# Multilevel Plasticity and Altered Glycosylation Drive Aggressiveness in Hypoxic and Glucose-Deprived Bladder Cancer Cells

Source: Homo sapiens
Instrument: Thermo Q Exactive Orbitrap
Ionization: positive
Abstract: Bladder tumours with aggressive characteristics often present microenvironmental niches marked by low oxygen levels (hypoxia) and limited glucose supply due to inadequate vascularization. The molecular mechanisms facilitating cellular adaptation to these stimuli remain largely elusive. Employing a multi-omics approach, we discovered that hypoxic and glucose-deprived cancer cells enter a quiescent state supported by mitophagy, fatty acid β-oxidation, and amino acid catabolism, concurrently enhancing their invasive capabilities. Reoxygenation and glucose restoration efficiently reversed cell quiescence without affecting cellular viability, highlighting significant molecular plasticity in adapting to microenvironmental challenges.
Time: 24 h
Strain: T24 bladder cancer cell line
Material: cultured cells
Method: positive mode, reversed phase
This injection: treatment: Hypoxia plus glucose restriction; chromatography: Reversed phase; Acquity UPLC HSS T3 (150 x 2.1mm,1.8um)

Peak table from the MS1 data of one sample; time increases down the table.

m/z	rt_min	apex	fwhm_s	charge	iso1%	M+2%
237.0273	15.77	1.2e5	26	-	-	-
129.0242	15.77	1.2e5	16	-	-	-
174.9783	15.77	1.2e5	12	-	-	-
165.9729	15.77	1.0e5	10	-	-	-
325.9203	15.77	1.0e5	14	-	-	-
217.9531	15.77	9.1e4	16	-	-	-
255.0440	15.77	8.4e4	20	-	-	-
120.0276	15.77	8.1e4	7	-	-	-
143.0338	15.79	2.7e5	19	-	-	-
142.9926	15.79	2.1e5	10	-	-	-
202.1018	15.79	1.7e5	21	-	-	-
155.0015	15.79	1.6e5	14	-	-	-
204.0447	15.79	1.5e5	43	-	-	-
176.0319	15.79	1.4e5	29	-	-	-
281.9531	15.79	1.1e5	16	-	-	-
120.0191	15.79	1.1e5	53	-	-	-
245.9479	15.81	2.3e5	25	-	-	-
170.9852	15.81	1.6e5	30	-	-	-
110.5189	15.81	1.5e5	28	-	-	-
154.9388	15.81	1.4e5	26	-	-	-
216.0810	15.81	1.3e5	14	-	-	-
98.5156	15.81	8.8e4	44	-	-	-
86.0607	15.81	7.7e4	9	-	-	-
137.0001	15.81	7.6e4	20	-	-	-
108.0448	15.81	6.8e4	10	-	-	-
206.9166	15.81	6.7e4	6	-	-	-
172.0184	15.83	2.2e5	29	-	-	-
184.0027	15.83	2.1e5	21	-	-	-
143.0348	15.83	2.1e5	19	-	-	-
83.0611	15.83	2.0e5	27	-	-	-
221.0169	15.83	1.8e5	20	-	-	-
160.0549	15.83	1.1e5	36	-	-	-
182.9709	15.83	7.5e4	24	-	-	-
113.9767	15.85	1.4e5	11	-	-	-
143.0578	15.85	1.4e5	9	-	-	-
154.9783	15.85	1.3e5	31	-	-	-
102.0183	15.85	1.2e5	22	-	-	-
175.0545	15.85	1.1e5	26	-	-	-
178.9459	15.85	1.0e5	10	-	-	-
237.9715	15.85	9.8e4	29	-	-	-
339.1381	15.85	9.2e4	35	-	-	-
102.0099	15.85	8.0e4	19	-	-	-
113.9509	15.87	1.3e5	5	-	-	-
110.0139	15.87	1.0e5	26	-	-	-
132.0036	15.87	9.1e4	69	-	-	-
101.9861	15.87	9.0e4	31	-	-	-
238.4340	15.87	8.3e4	10	-	-	-
120.0163	15.89	1.7e5	53	-	-	-
265.9662	15.89	1.3e5	42	-	-	-
236.9511	15.89	1.2e5	20	-	-	-
109.9896	15.89	1.1e5	31	-	-	-
157.0111	15.89	9.8e4	61	-	-	-
98.4864	15.89	7.5e4	16	-	-	-
197.0009	15.91	2.6e5	39	-	-	-
113.9681	15.91	2.4e5	45	-	-	-
113.9972	15.91	2.1e5	10	-	-	-
153.0110	15.91	2.1e5	26	-	-	-
242.0346	15.91	2.1e5	23	-	-	-
170.4694	15.91	1.7e5	11	-	-	-
143.0857	15.91	1.5e5	24	-	-	-
102.0077	15.91	1.3e5	35	-	-	-
183.9855	15.91	1.3e5	35	-	-	-
172.0546	15.91	1.3e5	26	-	-	-
120.0292	15.91	1.3e5	39	-	-	-
155.0421	15.91	9.6e4	16	-	-	-
127.0470	15.91	9.4e4	16	-	-	-
206.4342	15.93	1.2e5	29	-	-	-
237.9349	15.93	1.0e5	35	-	-	-
150.9511	15.93	9.1e4	38	-	-	-
143.1258	15.93	7.8e4	10	-	-	-
162.9736	15.93	7.2e4	14	-	-	-
186.0085	15.96	1.7e5	28	-	-	-
214.4564	15.96	1.1e5	16	-	-	-
102.0191	15.96	1.0e5	38	-	-	-
98.5180	15.96	9.3e4	21	-	-	-
115.9681	15.96	9.2e4	48	-	-	-
188.4716	15.96	9.2e4	15	-	-	-
172.9901	15.96	8.5e4	16	-	-	-
71.9410	15.96	7.5e4	16	-	-	-
167.9820	15.98	2.4e5	22	-	-	-
147.9706	15.98	2.1e5	19	-	-	-
249.9702	15.98	1.7e5	23	-	-	-
127.9670	15.98	1.6e5	24	-	-	-
273.8934	15.98	1.5e5	33	-	-	-
173.0135	15.98	1.4e5	24	-	-	-
296.9176	15.98	1.1e5	26	-	-	-
139.9823	16.00	2.0e5	33	-	-	-
153.9825	16.00	1.3e5	16	-	-	-
470.8112	16.00	8.2e4	10	-	-	-
130.9579	16.02	2.4e5	35	-	-	-
174.9533	16.02	1.2e5	41	-	-	-
98.5071	16.02	9.6e4	56	-	-	-
120.0310	16.04	1.6e5	28	-	-	-
202.9480	16.04	1.4e5	25	-	-	-
214.0036	16.04	1.4e5	29	-	-	-
167.9539	16.04	1.1e5	35	-	-	-
171.9802	16.04	1.1e5	23	-	-	-
128.9588	16.04	9.6e4	68	-	-	-
202.0119	16.04	8.6e4	56	-	-	-
259.0500	16.04	8.6e4	24	-	-	-
125.9946	16.04	6.5e4	10	-	-	-
172.9934	16.06	1.9e5	28	-	-	-
153.9978	16.06	1.1e5	34	-	-	-
84.0120	16.06	8.0e4	18	-	-	-
148.9875	16.06	7.1e4	9	-	-	-
132.9766	16.06	6.7e4	6	-	-	-
215.0238	16.08	1.7e5	44	-	-	-
128.9426	16.08	8.7e4	76	-	-	-
249.1847	16.08	7.2e4	49	-	-	-
116.9722	16.10	8.7e4	69	-	-	-
83.0394	16.10	8.4e4	11	-	-	-
219.0189	16.10	8.0e4	9	-	-	-
136.0299	16.12	2.6e5	56	-	-	-
130.9743	16.12	2.5e5	30	-	-	-
130.9275	16.12	1.5e5	20	-	-	-
265.9807	16.12	1.0e5	47	-	-	-
229.0395	16.14	9.3e4	47	-	-	-
120.0198	16.14	8.5e4	6	-	-	-
190.9874	16.14	7.6e4	30	-	-	-
130.9717	16.16	2.1e5	60	-	-	-
234.9471	16.16	8.6e4	56	-	-	-
173.9805	16.16	7.5e4	27	-	-	-
138.0279	16.16	6.5e4	11	-	-	-
257.0707	16.18	1.0e5	56	-	-	-
231.0551	16.18	8.7e4	28	-	-	-
88.1127	16.18	7.1e4	10	-	-	-
193.0876	16.18	7.0e4	62	-	-	-
113.9325	16.21	1.6e5	10	-	-	-
113.9973	16.21	1.5e5	11	-	-	-
135.9806	16.21	1.4e5	17	-	-	-
131.0076	16.21	1.2e5	11	-	-	-
392.8148	16.21	1.1e5	104	-	-	-
204.0081	16.21	8.0e4	32	-	-	-
144.9662	16.21	7.3e4	10	-	-	-
143.1258	16.21	7.1e4	110	-	-	-
135.9791	16.23	1.7e5	44	-	-	-
133.9267	16.23	6.6e4	19	-	-	-
170.0965	16.23	6.3e4	9	-	-	-
136.0315	16.25	1.9e5	15	-	-	-
178.9459	16.25	1.0e5	90	-	-	-
86.0607	16.25	9.2e4	18	-	-	-
159.1167	16.25	8.4e4	61	-	-	-
195.9489	16.25	8.0e4	37	-	-	-
139.0204	16.25	7.9e4	14	-	-	-
160.0685	16.25	6.6e4	16	-	-	-
130.9765	16.27	1.7e5	18	-	-	-
141.9646	16.27	1.4e5	49	-	-	-
132.9647	16.27	8.4e4	36	-	-	-
102.9481	16.27	7.8e4	55	-	-	-
80.0253	16.27	7.3e4	40	-	-	-
292.0603	16.27	7.1e4	27	-	-	-
98.5182	16.27	5.9e4	8	-	-	-
141.9523	16.29	8.2e4	25	-	-	-
136.0156	16.31	1.7e5	30	-	-	-
130.9771	16.31	1.5e5	18	-	-	-
100.9322	16.31	6.3e4	8	-	-	-
281.1650	16.31	6.0e4	20	-	-	-
164.0787	16.31	5.1e4	17	-	-	-
90.0090	16.33	1.9e5	23	-	-	-
113.9705	16.35	2.7e5	46	-	-	-
141.9522	16.35	1.0e5	53	-	-	-
210.9327	16.35	7.3e4	51	-	-	-
128.9899	16.35	5.9e4	17	-	-	-
218.0236	16.38	8.0e4	38	-	-	-
149.0598	16.38	6.1e4	34	-	-	-
141.9644	16.40	1.6e5	9	-	-	-
130.9613	16.40	1.2e5	52	-	-	-
207.9853	16.40	6.6e4	23	-	-	-
83.0394	16.42	7.7e4	8	-	-	-
97.1017	16.42	6.6e4	10	-	-	-
160.0685	16.42	5.9e4	5	-	-	-
132.9765	16.42	5.4e4	22	-	-	-
88.0238	16.44	6.0e4	14	-	-	-
107.0706	16.44	5.9e4	23	-	-	-
130.9609	16.46	1.8e5	29	-	-	-
113.9720	16.46	1.7e5	5	-	-	-
141.9488	16.46	1.4e5	82	-	-	-
170.0965	16.46	6.3e4	22	-	-	-
109.0110	16.46	5.6e4	10	-	-	-
265.9662	16.53	6.1e4	9	-	-	-
146.0389	16.53	5.0e4	9	-	-	-
120.0306	16.55	1.1e5	45	-	-	-
160.9723	16.55	8.6e4	99	-	-	-
121.0077	16.55	7.9e4	67	-	-	-
193.1588	16.55	7.3e4	22	-	-	-
143.1432	16.55	5.2e4	12	-	-	-
130.9768	16.57	1.5e5	9	-	-	-
144.9662	16.57	5.9e4	26	-	-	-
164.1151	16.57	5.3e4	10	-	-	-
130.9276	16.59	9.9e4	10	-	-	-
294.8627	16.59	5.8e4	24	-	-	-
139.0206	16.61	7.3e4	23	-	-	-
126.9723	16.61	5.1e4	18	-	-	-
128.9902	16.61	5.1e4	8	-	-	-
120.0191	16.63	6.7e4	18	-	-	-
163.0503	16.63	5.6e4	12	-	-	-
123.0553	16.63	5.4e4	6	-	-	-
140.1149	16.66	5.6e4	13	-	-	-
105.0339	16.68	7.6e4	61	-	-	-
173.0135	16.68	6.8e4	14	-	-	-
88.1127	16.68	5.6e4	9	-	-	-
127.0470	16.68	5.6e4	15	-	-	-
131.0114	16.68	4.8e4	13	-	-	-
142.9557	16.70	6.3e4	21	-	-	-
97.0290	16.70	5.7e4	19	-	-	-
155.1430	16.70	5.4e4	9	-	-	-
130.9771	16.72	1.3e5	19	-	-	-
119.9606	16.72	7.2e4	44	-	-	-
136.0836	16.72	5.5e4	12	-	-	-
110.0605	16.72	5.3e4	24	-	-	-
175.1118	16.72	5.1e4	8	-	-	-
219.0314	16.74	6.6e4	65	-	-	-
165.9828	16.74	5.9e4	13	-	-	-
132.9647	16.76	5.5e4	14	-	-	-
113.9973	16.79	1.4e5	8	-	-	-
162.0549	16.79	6.4e4	13	-	-	-
297.9255	16.79	6.2e4	28	-	-	-
130.9746	16.81	1.3e5	26	-	-	-
169.9898	16.81	7.3e4	17	-	-	-
111.0237	16.81	6.1e4	8	-	-	-
237.9347	16.81	5.9e4	13	-	-	-
281.1649	16.81	5.8e4	18	-	-	-
265.9661	16.81	5.5e4	9	-	-	-
173.9805	16.81	5.5e4	8	-	-	-
140.1149	16.83	7.0e4	17	-	-	-
277.8975	16.83	5.9e4	14	-	-	-
128.9556	16.85	1.1e5	58	-	-	-
161.0120	16.85	6.4e4	50	-	-	-
179.0719	16.85	5.4e4	8	-	-	-
102.0635	16.87	8.9e4	83	-	-	-
119.0496	16.87	6.7e4	27	-	-	-
182.9918	16.89	5.1e4	9	-	-	-
120.0319	16.91	8.9e4	6	-	-	-
100.0843	16.91	6.9e4	56	-	-	-
120.0194	16.91	6.5e4	38	-	-	-
229.0394	16.94	6.0e4	13	-	-	-
195.1379	16.94	5.5e4	9	-	-	-
109.0764	16.94	5.4e4	8	-	-	-
249.1848	16.96	7.6e4	41	-	-	-
132.9027	16.96	5.8e4	18	-	-	-
113.9598	16.98	1.6e5	32	-	-	-
139.0193	16.98	7.7e4	27	-	-	-
102.0215	16.98	7.0e4	14	-	-	-
115.9682	16.98	6.2e4	30	-	-	-
351.8390	16.98	5.7e4	36	-	-	-
97.1017	17.00	6.6e4	30	-	-	-
149.0598	17.00	5.8e4	13	-	-	-
83.0610	17.00	5.5e4	14	-	-	-
132.0035	17.00	5.3e4	10	-	-	-
130.9773	17.02	1.1e5	22	-	-	-
88.1127	17.02	6.5e4	43	-	-	-
142.9557	17.02	6.0e4	12	-	-	-
124.0761	17.02	4.9e4	10	-	-	-
90.0089	17.04	1.6e5	19	-	-	-
86.5063	17.04	7.0e4	12	-	-	-
115.9795	17.04	5.6e4	16	-	-	-
247.2056	17.04	5.6e4	18	-	-	-
237.1161	17.04	5.4e4	16	-	-	-
83.0394	17.07	8.5e4	31	-	-	-
110.0605	17.07	7.7e4	44	-	-	-
184.9857	17.07	6.8e4	21	-	-	-
164.0787	17.07	5.8e4	32	-	-	-
257.0707	17.07	5.2e4	47	-	-	-
123.0553	17.09	6.3e4	21	-	-	-
136.0386	17.09	6.0e4	9	-	-	-
119.0399	17.09	5.9e4	25	-	-	-
162.0549	17.09	5.8e4	21	-	-	-
136.0311	17.11	1.9e5	13	-	-	-
113.9708	17.11	1.9e5	14	-	-	-
141.9529	17.13	1.1e5	41	-	-	-
146.0389	17.13	5.1e4	19	-	-	-
130.9695	17.15	2.6e5	8	-	-	-
113.9315	17.15	1.6e5	43	-	-	-
128.9595	17.17	5.6e4	10	-	-	-
183.1744	17.17	5.2e4	9	-	-	-
318.9434	17.17	5.2e4	18	-	-	-
162.9736	17.19	6.8e4	8	-	-	-
165.9828	17.19	5.6e4	16	-	-	-
265.9808	17.22	5.3e4	8	-	-	-
141.9645	17.24	1.6e5	60	-	-	-
140.1149	17.24	7.0e4	23	-	-	-
139.0202	17.26	8.3e4	35	-	-	-
98.5157	17.26	7.4e4	59	-	-	-
179.1179	17.26	6.1e4	21	-	-	-
219.1125	17.26	5.1e4	6	-	-	-
113.9972	17.28	1.4e5	5	-	-	-
80.0253	17.28	6.1e4	23	-	-	-
247.9038	17.28	5.8e4	28	-	-	-
158.0123	17.28	5.3e4	10	-	-	-
325.9204	17.28	4.4e4	10	-	-	-
209.1537	17.30	5.7e4	14	-	-	-
175.1117	17.30	4.7e4	26	-	-	-
90.0090	17.34	1.8e5	23	-	-	-
113.9601	17.34	1.5e5	30	-	-	-
122.0280	17.34	6.4e4	26	-	-	-
132.9775	17.34	5.5e4	10	-	-	-
195.1380	17.34	5.3e4	18	-	-	-
179.1431	17.34	5.3e4	12	-	-	-
136.0172	17.37	1.2e5	10	-	-	-
164.1071	17.37	6.0e4	8	-	-	-
136.0836	17.39	6.5e4	43	-	-	-
142.0349	17.39	5.0e4	10	-	-	-
97.0290	17.39	4.9e4	9	-	-	-
258.8966	17.41	6.8e4	30	-	-	-
116.9722	17.41	6.8e4	21	-	-	-
273.8934	17.43	6.4e4	35	-	-	-
242.0346	17.45	7.3e4	32	-	-	-
292.0603	17.45	5.9e4	17	-	-	-
265.9662	17.45	5.4e4	14	-	-	-
141.9645	17.47	1.6e5	10	-	-	-
130.9716	17.47	9.8e4	26	-	-	-
120.0281	17.47	6.6e4	19	-	-	-
132.0808	17.47	6.3e4	10	-	-	-
247.2056	17.47	6.0e4	17	-	-	-
86.5063	17.50	6.3e4	12	-	-	-
113.9602	17.52	1.4e5	30	-	-	-
130.9624	17.52	7.9e4	29	-	-	-
122.0281	17.52	6.2e4	7	-	-	-
119.0399	17.52	5.6e4	9	-	-	-
199.1804	17.52	4.7e4	14	-	-	-
150.0914	17.54	6.6e4	36	-	-	-
143.1432	17.54	5.5e4	22	-	-	-
98.5156	17.56	7.5e4	30	-	-	-
149.0598	17.56	6.3e4	30	-	-	-
229.0394	17.58	5.5e4	12	-	-	-
327.9181	17.58	5.1e4	13	-	-	-
132.0036	17.58	5.0e4	8	-	-	-
202.0118	17.60	6.0e4	25	-	-	-
172.1695	17.60	5.8e4	22	-	-	-
170.9852	17.60	4.7e4	6	-	-	-
265.9809	17.65	6.2e4	14	-	-	-
128.9999	17.65	5.7e4	23	-	-	-
113.9602	17.67	1.4e5	21	-	-	-
182.9918	17.67	5.8e4	12	-	-	-
126.9721	17.69	5.5e4	16	-	-	-
121.0077	17.69	5.4e4	10	-	-	-
392.2873	17.69	4.8e4	12	-	-	-
120.0193	17.71	6.0e4	21	-	-	-
102.5360	17.76	6.9e4	13	-	-	-
83.0610	17.84	5.4e4	8	-	-	-
88.1127	17.91	6.2e4	13	-	-	-
